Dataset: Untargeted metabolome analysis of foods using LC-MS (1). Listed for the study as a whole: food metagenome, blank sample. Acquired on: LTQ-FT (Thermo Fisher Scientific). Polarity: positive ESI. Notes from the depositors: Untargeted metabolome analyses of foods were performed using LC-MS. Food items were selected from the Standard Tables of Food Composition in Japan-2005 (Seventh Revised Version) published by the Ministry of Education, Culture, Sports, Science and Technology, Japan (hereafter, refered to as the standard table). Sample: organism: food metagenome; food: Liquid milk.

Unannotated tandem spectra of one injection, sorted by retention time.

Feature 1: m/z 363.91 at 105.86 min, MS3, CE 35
319.873 876
318.859 999
291.807 40

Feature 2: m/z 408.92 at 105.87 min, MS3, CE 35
363.867 49
318.851 999

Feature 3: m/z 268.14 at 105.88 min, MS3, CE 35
252.063 60
212.143 999

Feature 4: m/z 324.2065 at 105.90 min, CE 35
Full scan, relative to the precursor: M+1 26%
310.318 45
288.030 53
268.173 999

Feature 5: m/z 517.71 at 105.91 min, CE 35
509.280 410
508.377 59
504.303 235
499.858 423
498.663 65
495.383 169
494.314 472
491.065 152
490.417 625
489.412 440
482.445 999
476.858 762
474.781 59
473.686 194
471.197 228
459.391 667
456.126 316
427.915 177
423.713 142
421.671 165
372.379 368
315.871 75

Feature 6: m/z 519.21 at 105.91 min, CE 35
498.708 317
490.893 579
481.859 999
477.943 306
475.774 151
472.852 216
445.829 212
413.058 182
387.044 119
150.086 110

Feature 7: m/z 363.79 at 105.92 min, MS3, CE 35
319.850 678
318.837 999
291.784 115
273.869 53

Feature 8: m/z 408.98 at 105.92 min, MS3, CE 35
364.034 60
318.964 999

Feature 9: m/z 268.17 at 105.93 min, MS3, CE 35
252.177 56
212.136 999

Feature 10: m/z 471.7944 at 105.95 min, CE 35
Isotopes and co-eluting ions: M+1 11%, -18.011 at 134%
462.951 110
462.350 776
457.958 84
455.685 114
453.754 999
446.750 108
445.403 48
442.756 59
440.817 121
439.827 75
435.356 222
431.870 309
431.094 430
430.044 109
427.931 146
425.923 569
425.066 53
413.281 97
409.993 114
402.487 145
401.832 117
399.436 51
391.884 65
389.754 84
376.037 72
350.155 218
306.027 301
218.143 47

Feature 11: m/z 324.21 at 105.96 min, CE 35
268.225 999

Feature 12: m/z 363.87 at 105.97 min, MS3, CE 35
319.854 999
318.800 986
291.838 52
273.770 76
